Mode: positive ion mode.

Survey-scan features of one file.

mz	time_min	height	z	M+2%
131.031	1.29	7.9e0	-	-
127.039	1.29	4.3e1	-	-
544.083	1.29	3.1e1	-	-
384.069	1.29	1.7e1	-	-
152.064	1.30	7.1e1	-	-
545.112	1.30	1.1e1	-	-
487.110	1.30	8.5e0	-	-
136.065	1.31	8.1e1	-	-
101.021	1.31	1.7e1	-	-
163.095	1.31	1.2e1	-	-
102.056	1.31	1.2e1	-	-
128.960	1.31	1.1e1	-	-
503.214	1.32	8.1e1	-	-
115.044	1.32	2.9e1	-	-
459.232	1.32	1.5e1	-	-
545.028	1.32	7.1e0	-	-
549.074	1.33	7.1e0	-	-
501.008	1.33	4.1e0	-	-
165.058	1.34	7.4e1	-	-
158.962	1.36	1.7e1	-	-
111.003	1.36	1.1e1	-	-
128.040	1.36	1.0e1	-	-
125.024	1.40	1.9e1	-	-
133.036	1.41	1.1e2	-	-
102.060	1.41	1.0e1	-	-
124.050	1.41	7.3e0	-	-
127.044	1.42	4.0e1	-	-
141.966	1.45	2.8e1	-	-
348.078	1.45	7.7e1	-	-
118.089	1.45	1.8e1	-	-
175.122	1.45	1.2e1	-	-
161.051	1.46	8.4e0	-	-
360.153	1.47	1.5e1	-	-
462.989	1.48	1.1e2	-	-
125.026	1.48	8.8e1	-	-
227.026	1.48	8.0e1	-	-
148.067	1.48	5.9e1	-	-
141.021	1.49	8.3e1	-	-
116.082	1.49	6.7e0	-	-
364.067	1.50	1.5e1	-	-
157.018	1.51	5.6e1	-	-
408.027	1.51	1.4e1	-	-
111.011	1.51	6.3e1	-	-
391.982	1.51	3.6e1	-	-
147.034	1.51	2.7e1	-	-
673.197	1.52	1.0e2	-	-
215.016	1.52	3.2e1	-	-
189.034	1.54	2.6e1	-	-
158.970	1.55	2.3e1	-	-
314.974	1.56	1.1e1	-	-
487.037	1.56	1.3e1	-	-
141.963	1.58	3.9e1	-	-
360.156	1.58	1.4e1	-	-
166.074	1.60	3.5e1	-	-
124.046	1.61	3.2e1	-	-
294.024	1.62	5.1e0	-	-
118.093	1.62	5.1e0	-	-
172.053	1.62	4.7e0	-	-
130.054	1.62	1.1e2	-	-
228.966	1.62	3.5e1	-	-
104.109	1.62	2.7e1	-	-
158.964	1.62	2.4e1	-	-
189.046	1.62	1.5e1	-	-
113.035	1.63	1.1e1	-	-
170.083	1.64	2.5e1	-	-
397.044	1.64	1.8e1	-	-
145.941	1.64	1.0e1	-	-
116.071	1.64	6.1e0	-	-
152.067	1.65	1.4e1	-	-
113.968	1.67	2.7e1	-	-
111.020	1.67	1.3e1	-	-
115.971	1.67	5.1e0	-	-
166.063	1.67	5.1e1	-	-
186.964	1.67	1.2e1	-	-
524.206	1.68	6.1e1	-	-
121.068	1.68	4.1e1	-	-
116.071	1.69	6.1e0	-	-
338.086	1.69	5.1e0	-	-
112.034	1.69	3.0e0	-	-
113.027	1.70	1.1e1	-	-
182.086	1.71	8.9e1	-	-
147.042	1.71	1.3e1	-	-
102.056	1.71	1.2e1	-	-
114.073	1.72	1.6e1	-	-
145.056	1.72	1.0e1	-	-
124.050	1.73	4.2e1	-	-
229.972	1.75	5.1e0	-	-
158.969	1.76	4.3e1	-	-
149.052	1.77	1.4e1	-	-
121.065	1.77	1.0e1	-	-
114.970	1.78	7.7e0	-	-
128.032	1.78	4.5e0	-	-
556.149	1.78	3.1e1	-	-
143.037	1.79	1.2e1	-	-
102.060	1.79	5.6e0	-	-
514.138	1.80	1.0e2	-	-
313.584	1.80	2.3e1	-	-
169.018	1.81	2.4e1	-	-
128.954	1.81	1.9e1	-	-
352.044	1.81	4.1e0	-	-
